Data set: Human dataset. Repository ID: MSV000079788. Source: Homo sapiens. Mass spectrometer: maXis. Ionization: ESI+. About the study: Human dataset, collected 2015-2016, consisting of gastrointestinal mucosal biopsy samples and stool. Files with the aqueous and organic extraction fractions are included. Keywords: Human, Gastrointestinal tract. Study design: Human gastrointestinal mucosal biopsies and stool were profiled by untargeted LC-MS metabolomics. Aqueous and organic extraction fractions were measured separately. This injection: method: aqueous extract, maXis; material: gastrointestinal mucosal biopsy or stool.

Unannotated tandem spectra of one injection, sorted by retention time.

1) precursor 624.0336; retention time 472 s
mz: [477.9880, 540.0051, 558.0151, 622.0289]
intensity: [55, 129, 42, 1000]

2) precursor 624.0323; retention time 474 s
mz: [477.9885, 540.0054, 622.0294]
intensity: [49, 130, 1000]

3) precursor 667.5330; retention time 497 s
mz: [111.0961, 142.0917, 152.0559, 168.0756, 174.1232, 195.0223, 232.1270, 251.1478, 274.1239, 310.0908, 315.1129, 326.1787, 330.0421, 332.3138, 350.2321, 360.2953, 368.6934, 382.8223, 392.8513, 409.1124, 409.1828, 413.9695, 440.0535, 462.7474, 524.6701, 535.3876, 535.6591, 540.0080, 558.8334, 559.8160, 581.2471, 622.0252, 623.0261, 624.0652, 624.1893, 665.0430]
intensity: [53, 47, 58, 65, 61, 66, 48, 64, 54, 50, 50, 47, 51, 51, 56, 55, 53, 53, 62, 64, 61, 64, 54, 58, 51, 66, 65, 151, 51, 64, 50, 1000, 233, 84, 56, 49]

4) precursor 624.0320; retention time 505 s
mz: [477.9882, 540.0053, 558.0150, 622.0288]
intensity: [51, 121, 48, 1000]

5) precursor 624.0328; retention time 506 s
mz: [477.9879, 540.0047, 622.0289]
intensity: [49, 107, 1000]

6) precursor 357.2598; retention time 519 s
mz: [51.0634, 127.9718, 129.9311, 129.9742, 133.0538, 136.0628, 137.0640, 165.1302, 165.1634, 171.1328, 174.9004, 175.0056, 180.8813, 202.0718, 217.1259, 228.9368, 228.9759, 231.9089, 238.8497, 238.9111, 245.2262, 256.7895, 266.9570, 269.8553, 297.8268, 298.9496, 300.9050, 301.7836, 314.2102, 314.9471, 319.2264, 331.9696, 332.8140, 340.1461, 343.7855, 357.2591]
intensity: [39, 45, 40, 37, 39, 137, 47, 47, 46, 38, 35, 51, 40, 46, 42, 40, 43, 55, 46, 36, 45, 36, 36, 40, 43, 37, 39, 39, 38, 36, 45, 43, 51, 40, 43, 1000]

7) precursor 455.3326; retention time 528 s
mz: [109.0981, 133.9312, 135.9285, 153.0381, 164.0516, 172.8169, 194.1545, 194.9364, 210.0324, 210.1880, 232.8424, 233.9326, 241.9782, 243.7967, 259.9881, 266.1621, 266.2789, 279.1025, 282.2915, 283.2808, 291.0940, 299.9543, 313.2722, 318.8752, 335.8856, 339.8755, 340.7262, 348.0002, 369.0373, 373.2227, 389.9887, 391.2104, 398.7638, 407.7529, 441.1721, 455.3337]
intensity: [41, 39, 40, 51, 44, 44, 43, 47, 41, 43, 42, 43, 44, 44, 42, 41, 44, 47, 44, 47, 41, 41, 73, 39, 51, 45, 51, 41, 40, 44, 40, 41, 44, 39, 41, 1000]

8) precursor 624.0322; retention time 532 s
mz: [477.9873, 540.0043, 558.0153, 622.0289]
intensity: [41, 115, 42, 1000]

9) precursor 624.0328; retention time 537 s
mz: [477.9886, 540.0051, 558.0157, 622.0291]
intensity: [52, 134, 42, 1000]

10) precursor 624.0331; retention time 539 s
mz: [477.9878, 540.0054, 558.0142, 622.0288]
intensity: [51, 127, 42, 1000]

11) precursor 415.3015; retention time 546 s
mz: [135.1185, 137.1804, 142.0539, 142.9104, 145.1002, 149.0123, 157.0849, 166.1331, 172.8874, 180.9081, 183.0318, 188.9877, 196.9368, 199.1018, 209.0569, 224.1262, 229.0693, 232.8939, 237.1172, 239.0987, 254.0576, 277.0639, 281.0452, 300.1404, 301.1293, 305.7970, 315.8191, 327.1812, 346.0080, 346.8848, 351.7544, 355.7744, 355.8647, 402.7668, 409.2070, 415.2996]
intensity: [95, 104, 88, 109, 93, 84, 104, 84, 105, 100, 96, 86, 116, 93, 84, 86, 86, 79, 84, 86, 104, 88, 96, 86, 88, 82, 118, 107, 119, 111, 84, 84, 105, 96, 91, 1000]

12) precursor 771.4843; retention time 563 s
mz: [129.0997, 132.9049, 136.0744, 163.1059, 202.0861, 203.0848, 214.1595, 230.1175, 263.0999, 270.1757, 280.1729, 311.1736, 329.2051, 330.1579, 339.2903, 348.1337, 363.1271, 386.2255, 401.2087, 414.7548, 445.2564, 461.2438, 525.8276, 535.9723, 546.2093, 586.3241, 598.2778, 614.2477, 616.8022, 660.3766, 669.5981, 671.6417, 679.5829, 680.0960, 681.8239, 771.4835]
intensity: [102, 78, 115, 91, 78, 85, 79, 114, 105, 78, 87, 88, 82, 77, 102, 83, 96, 87, 76, 82, 78, 78, 87, 79, 83, 81, 85, 90, 76, 87, 76, 76, 82, 100, 76, 1000]

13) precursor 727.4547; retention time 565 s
mz: [102.0547, 110.0698, 118.0638, 120.0801, 123.0418, 136.0595, 145.9947, 175.1083, 181.0659, 182.0650, 187.1038, 201.0681, 235.1167, 270.1462, 293.1323, 309.2934, 317.9955, 338.1882, 363.2066, 374.1987, 375.2030, 414.2249, 423.9172, 429.1967, 447.2357, 453.7904, 457.7540, 470.2824, 478.6692, 480.2404, 557.2231, 599.5620, 604.2142, 608.9042, 636.3961, 727.4564]
intensity: [61, 59, 66, 59, 63, 111, 59, 88, 62, 71, 64, 75, 63, 64, 65, 60, 73, 72, 60, 59, 77, 89, 63, 60, 65, 67, 74, 63, 68, 60, 61, 61, 70, 62, 68, 1000]

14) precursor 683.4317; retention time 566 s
mz: [100.1300, 101.0711, 129.1083, 155.0648, 168.0473, 168.1014, 171.1199, 184.0706, 191.1279, 201.0933, 226.1484, 229.9969, 255.1455, 263.0999, 293.1302, 296.8433, 335.2592, 341.3245, 349.8678, 359.1672, 374.3487, 386.3582, 387.3434, 400.2735, 403.8047, 449.6797, 469.1063, 473.2701, 496.7943, 514.2595, 603.5402, 614.0357, 633.3859, 671.5849, 672.5485, 683.4331]
intensity: [69, 88, 80, 70, 88, 64, 67, 176, 77, 78, 61, 92, 65, 76, 82, 61, 62, 75, 62, 60, 65, 63, 62, 67, 78, 72, 71, 61, 70, 65, 62, 66, 71, 67, 83, 1000]

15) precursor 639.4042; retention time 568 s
mz: [100.1161, 112.0873, 133.0906, 136.0604, 139.0540, 148.1207, 152.0511, 154.0577, 155.0165, 156.0726, 183.0964, 184.0747, 185.0759, 195.9422, 199.1046, 220.9505, 258.0430, 284.1595, 299.1285, 307.9803, 314.1646, 322.9166, 331.3001, 340.2988, 359.8730, 376.7794, 377.8875, 408.2101, 421.8651, 427.2263, 450.7172, 493.7596, 532.3749, 535.1487, 569.6699, 639.4074]
intensity: [46, 57, 47, 57, 63, 47, 56, 58, 46, 52, 50, 154, 71, 50, 59, 51, 52, 52, 64, 46, 52, 50, 51, 47, 49, 45, 46, 46, 50, 60, 55, 49, 53, 49, 50, 1000]

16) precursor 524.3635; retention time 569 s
mz: [104.1051, 124.9987, 184.0703, 341.2986, 506.3489, 524.3632]
intensity: [219, 81, 1000, 85, 55, 147]

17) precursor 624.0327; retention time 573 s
mz: [393.9697, 477.9891, 540.0055, 558.0157, 622.0290]
intensity: [41, 58, 127, 44, 1000]

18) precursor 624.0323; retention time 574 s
mz: [477.9875, 540.0047, 558.0147, 622.0292]
intensity: [56, 128, 46, 1000]

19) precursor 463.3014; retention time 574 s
mz: [112.9996, 126.9665, 135.0885, 140.9095, 145.0954, 147.1200, 156.0749, 169.0241, 177.9552, 184.8866, 189.9919, 199.0912, 202.0210, 203.0196, 203.1414, 204.8960, 218.0790, 227.0670, 272.8022, 277.0275, 281.0718, 290.8565, 292.2277, 293.8542, 334.8152, 337.1631, 338.1711, 345.8240, 383.2465, 399.8241, 419.1870, 430.0453, 430.1483, 438.8411, 447.2886, 463.3021]
intensity: [29, 27, 30, 26, 26, 30, 32, 61, 26, 27, 24, 86, 25, 24, 30, 27, 25, 26, 26, 26, 30, 24, 24, 27, 27, 82, 25, 27, 30, 24, 28, 26, 24, 39, 28, 1000]

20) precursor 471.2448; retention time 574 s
mz: [95.0853, 104.1314, 105.0686, 112.9973, 115.9633, 117.0697, 134.9814, 135.0815, 136.0638, 140.9827, 142.9973, 145.0129, 147.0847, 157.0974, 169.0245, 171.1267, 181.0525, 203.9668, 206.0100, 209.0163, 211.9292, 213.8172, 213.9304, 234.9246, 247.0913, 259.8246, 290.8666, 337.2717, 351.1166, 377.3145, 385.1361, 388.1575, 417.2479, 430.7381, 439.2180, 471.2454]
intensity: [135, 147, 174, 299, 208, 146, 184, 125, 129, 127, 208, 186, 137, 226, 311, 143, 244, 141, 135, 129, 204, 137, 226, 151, 141, 127, 143, 426, 236, 127, 164, 127, 150, 133, 182, 1000]

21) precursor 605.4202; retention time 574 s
mz: [133.0882, 136.0651, 144.0748, 184.9218, 191.0702, 228.0385, 229.0422, 246.9445, 259.1650, 270.9079, 293.6770, 298.0912, 301.1413, 315.8015, 317.2089, 328.8840, 328.9489, 346.9552, 354.3436, 359.2246, 366.9437, 372.7926, 385.8230, 390.8250, 395.2110, 403.0660, 409.1065, 430.0782, 440.2955, 441.1092, 443.9904, 446.8935, 469.6531, 481.9818, 520.6086, 605.4207]
intensity: [38, 42, 40, 39, 34, 40, 40, 40, 35, 36, 47, 37, 50, 34, 34, 39, 70, 37, 38, 34, 41, 36, 35, 39, 37, 34, 42, 34, 48, 38, 37, 64, 36, 40, 37, 1000]

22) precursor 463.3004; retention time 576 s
mz: [112.0494, 112.9995, 116.9862, 124.9941, 135.9237, 136.0744, 139.0938, 140.9897, 142.9650, 147.1063, 154.0675, 156.0775, 169.0236, 191.0317, 199.0989, 212.9026, 214.0788, 247.0975, 253.0604, 279.0525, 282.8407, 282.9277, 286.8901, 294.3161, 300.9119, 325.9489, 326.3079, 337.1616, 338.1786, 343.4060, 354.2650, 370.8798, 419.1540, 453.6843, 461.2473, 463.3029]
intensity: [65, 67, 79, 73, 75, 60, 61, 67, 61, 60, 73, 119, 66, 61, 61, 66, 59, 59, 62, 60, 59, 59, 59, 154, 59, 75, 60, 104, 77, 68, 58, 58, 64, 67, 65, 1000]

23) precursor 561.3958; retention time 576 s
mz: [149.0244, 150.0245, 153.1289, 160.9424, 184.0746, 193.0839, 209.0740, 216.9444, 229.9576, 235.0891, 251.0659, 263.0449, 284.0991, 284.9876, 317.9066, 321.1471, 336.1732, 345.8008, 355.7968, 373.0266, 391.0057, 402.7148, 404.8517, 423.2583, 430.7256, 441.8316, 451.3376, 458.7196, 459.2051, 476.8354, 477.2353, 487.9857, 498.3414, 506.7858, 538.8381, 561.3951]
intensity: [34, 30, 31, 30, 34, 44, 34, 30, 33, 46, 45, 30, 30, 29, 30, 29, 30, 32, 30, 30, 39, 44, 38, 29, 32, 30, 30, 36, 31, 36, 34, 30, 29, 32, 30, 1000]

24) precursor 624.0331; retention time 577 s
mz: [477.9880, 540.0041, 622.0284]
intensity: [53, 126, 1000]

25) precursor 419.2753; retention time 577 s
mz: [92.8750, 135.9469, 137.0943, 141.9307, 142.0538, 150.9866, 151.1110, 161.0509, 170.1643, 178.9217, 178.9988, 184.9271, 193.1944, 198.1073, 199.0372, 202.1622, 209.1488, 220.8972, 237.9903, 248.0358, 271.7166, 274.8778, 291.2566, 291.9354, 293.1329, 295.8953, 301.1844, 321.2041, 324.8876, 339.0915, 339.2196, 357.7906, 364.2830, 379.8025, 399.8598, 419.2745]
intensity: [67, 49, 50, 56, 52, 53, 51, 63, 45, 51, 51, 67, 50, 52, 47, 46, 55, 58, 51, 56, 53, 52, 59, 63, 83, 48, 64, 46, 88, 53, 114, 56, 52, 52, 48, 1000]

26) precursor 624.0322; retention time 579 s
mz: [393.9690, 477.9884, 540.0050, 622.0289]
intensity: [41, 51, 102, 1000]

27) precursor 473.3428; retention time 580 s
mz: [112.9983, 115.9641, 135.1093, 136.1116, 152.0567, 157.0142, 157.9931, 169.0268, 186.0074, 195.9117, 198.0682, 213.1609, 217.1026, 222.1606, 286.7321, 289.1201, 302.9049, 315.0884, 319.0668, 323.8996, 330.8119, 331.2423, 350.1839, 353.1092, 359.7825, 363.2482, 391.1082, 395.1242, 405.1587, 407.1389, 410.7929, 439.2285, 447.2298, 457.2438, 471.2446, 473.3436]
intensity: [77, 127, 66, 65, 72, 69, 62, 64, 72, 79, 104, 60, 61, 63, 62, 94, 61, 65, 60, 74, 96, 77, 73, 82, 62, 69, 64, 64, 68, 71, 70, 68, 63, 65, 155, 1000]

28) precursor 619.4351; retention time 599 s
mz: [125.9901, 186.9626, 269.9365, 274.9305, 287.9474, 289.9422, 290.9262, 291.9376, 311.9477, 331.9524, 351.9608, 353.9553, 373.9633, 393.9706, 413.9769, 415.9726, 416.9560, 455.9879, 457.9814, 475.9922, 477.9875, 540.0043, 541.0065, 558.0168, 559.0185, 619.4379]
intensity: [53, 40, 60, 50, 52, 75, 64, 66, 47, 157, 82, 58, 48, 225, 167, 152, 40, 161, 65, 204, 373, 1000, 80, 303, 48, 58]

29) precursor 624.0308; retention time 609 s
mz: [477.9890, 540.0048, 622.0287]
intensity: [63, 123, 1000]

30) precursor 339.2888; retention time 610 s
mz: [111.0795, 121.0997, 125.9673, 131.0803, 133.0654, 135.0839, 137.1315, 139.9674, 142.9913, 147.0439, 148.0845, 148.9930, 154.0159, 159.0393, 165.0997, 175.0400, 176.0441, 178.0058, 186.9847, 203.0332, 204.0401, 222.0363, 229.1146, 233.8992, 245.1518, 258.1134, 274.0416, 282.2798, 287.9182, 290.8770, 292.0682, 296.1966, 299.2044, 306.9105, 313.2248, 339.2872]
intensity: [63, 73, 85, 59, 84, 60, 59, 75, 66, 282, 59, 56, 66, 131, 76, 62, 69, 62, 54, 1000, 109, 62, 59, 76, 59, 67, 71, 81, 57, 60, 70, 58, 58, 61, 71, 68]

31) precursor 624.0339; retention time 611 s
mz: [477.9877, 540.0058, 558.0161, 622.0294]
intensity: [55, 138, 43, 1000]

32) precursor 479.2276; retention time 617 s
mz: [116.9454, 133.0676, 143.1029, 153.9516, 160.9828, 169.0305, 179.1026, 182.0086, 184.1441, 186.1184, 189.0314, 201.9899, 213.0535, 217.0528, 232.0756, 243.9983, 245.1049, 255.1486, 261.0949, 267.1390, 298.9841, 311.1628, 313.1893, 319.1519, 329.0318, 331.9878, 336.9354, 338.0930, 349.8380, 357.2043, 359.2020, 375.2259, 415.1899, 417.7028, 471.6842, 479.2285]
intensity: [20, 18, 18, 18, 18, 20, 20, 19, 21, 18, 18, 17, 18, 20, 18, 18, 21, 23, 21, 19, 18, 19, 22, 18, 17, 18, 18, 21, 21, 19, 30, 24, 19, 21, 22, 1000]

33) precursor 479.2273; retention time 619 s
mz: [104.1071, 109.1043, 136.0583, 141.0181, 154.0203, 160.9748, 162.9713, 162.9895, 175.1188, 179.9923, 182.0784, 182.9995, 190.0111, 213.0622, 223.9388, 257.9377, 263.1192, 265.9286, 271.9953, 275.0757, 296.7851, 297.1996, 335.8054, 341.0450, 348.8053, 366.3424, 366.7915, 373.7989, 376.1970, 376.6984, 410.8654, 411.1112, 438.1627, 453.1617, 461.7177, 479.2280]
intensity: [82, 80, 77, 67, 72, 71, 70, 76, 94, 75, 74, 71, 72, 75, 71, 76, 72, 74, 86, 110, 70, 70, 72, 69, 69, 67, 77, 71, 69, 74, 74, 67, 89, 79, 71, 1000]

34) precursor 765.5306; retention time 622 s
mz: [117.0357, 120.0265, 127.1143, 129.1001, 133.0791, 143.1220, 183.9985, 184.0709, 207.1357, 211.1458, 228.1339, 251.0408, 267.1587, 271.1206, 281.1352, 326.1537, 338.1625, 359.2058, 360.2426, 370.1721, 411.3208, 428.1471, 495.3659, 514.2369, 515.0441, 523.0052, 537.7314, 556.1303, 574.7910, 577.2909, 596.3586, 645.1561, 688.2587, 689.8815, 693.5305, 765.5323]
intensity: [59, 63, 60, 97, 70, 63, 74, 84, 59, 57, 61, 62, 123, 62, 69, 62, 65, 63, 62, 59, 56, 60, 66, 63, 69, 66, 59, 60, 56, 59, 68, 56, 60, 60, 58, 1000]

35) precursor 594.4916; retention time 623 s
mz: [111.9653, 113.9753, 127.9913, 129.9684, 139.9669, 143.9855, 145.1229, 155.9827, 159.9784, 170.0006, 171.0035, 173.0140, 184.0188, 187.0281, 188.0119, 198.0334, 202.0305, 265.1221, 280.1157, 282.1245, 283.1342, 285.1424, 285.1694, 286.1322, 298.1171, 299.1331, 301.1474, 303.1466, 319.1540, 327.1884, 337.1665, 344.1687, 383.1843, 384.1902, 457.3542, 493.2266]
intensity: [168, 191, 438, 539, 160, 234, 160, 305, 259, 697, 220, 226, 262, 174, 264, 425, 328, 172, 174, 1000, 332, 235, 183, 208, 220, 317, 502, 313, 357, 158, 290, 210, 274, 191, 158, 182]

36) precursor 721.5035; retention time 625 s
mz: [97.0824, 120.0832, 145.0978, 153.0183, 170.0321, 184.0723, 185.0921, 199.1074, 220.0443, 259.0402, 269.1995, 295.1026, 296.9220, 310.0061, 312.9748, 314.3020, 319.2123, 321.1686, 327.6883, 340.1979, 371.2398, 376.1159, 377.8488, 397.8194, 423.9007, 447.2896, 447.7914, 468.1487, 487.3186, 495.1872, 496.3246, 531.9575, 629.2154, 661.2961, 682.2071, 721.5035]
intensity: [48, 43, 50, 44, 44, 114, 43, 47, 44, 49, 50, 43, 51, 44, 44, 46, 66, 44, 52, 50, 66, 46, 49, 44, 53, 44, 44, 62, 48, 44, 46, 48, 46, 52, 57, 1000]

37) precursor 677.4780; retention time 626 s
mz: [104.1051, 125.1365, 144.0652, 184.0740, 212.9403, 219.1694, 234.1879, 251.9897, 265.1771, 272.1329, 278.0275, 305.9742, 339.2893, 340.3262, 341.3097, 341.8277, 351.8001, 363.2747, 365.3728, 398.7596, 428.6572, 444.3758, 445.1723, 447.2198, 448.2377, 452.2099, 458.6942, 475.2699, 493.3847, 503.4666, 569.3852, 609.9197, 634.1514, 648.3408, 674.6429, 677.4781]
intensity: [27, 37, 35, 40, 25, 26, 27, 26, 24, 24, 26, 25, 24, 27, 25, 25, 28, 25, 37, 25, 28, 27, 32, 25, 28, 25, 24, 25, 34, 26, 24, 26, 26, 28, 28, 1000]

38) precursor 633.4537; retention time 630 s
mz: [136.0815, 143.0840, 157.1224, 180.0990, 184.8867, 191.1005, 207.0957, 221.0421, 238.0672, 251.1669, 310.9071, 331.7599, 341.8977, 347.2479, 348.9390, 370.7882, 375.2146, 383.7060, 383.7527, 386.7804, 403.0662, 423.9745, 425.1459, 427.9704, 430.9734, 433.2295, 462.2518, 462.9530, 469.8903, 489.2032, 520.8665, 524.0287, 531.2841, 533.6647, 588.0051, 633.4513]
intensity: [35, 25, 25, 26, 25, 28, 28, 30, 27, 25, 34, 34, 31, 26, 29, 27, 27, 38, 26, 28, 25, 26, 27, 27, 32, 32, 31, 27, 26, 25, 36, 29, 33, 28, 26, 1000]

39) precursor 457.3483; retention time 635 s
mz: [109.1002, 115.9609, 123.9984, 133.0699, 136.9305, 139.1102, 142.0089, 147.9829, 166.9642, 179.0202, 186.0399, 188.9877, 217.8883, 230.9233, 233.9021, 242.9500, 263.9162, 279.8202, 283.2856, 292.2753, 295.1949, 297.7858, 303.8050, 305.8074, 313.2035, 313.8863, 314.2738, 335.7762, 339.2930, 343.3141, 362.8051, 365.3044, 393.1943, 393.7108, 413.1895, 457.3475]
intensity: [122, 107, 105, 109, 103, 97, 88, 93, 129, 103, 90, 90, 93, 102, 100, 124, 122, 100, 112, 88, 98, 91, 91, 119, 95, 124, 112, 121, 88, 90, 102, 103, 112, 138, 145, 1000]

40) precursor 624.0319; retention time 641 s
mz: [477.9884, 540.0043, 558.0156, 622.0288]
intensity: [59, 141, 55, 1000]
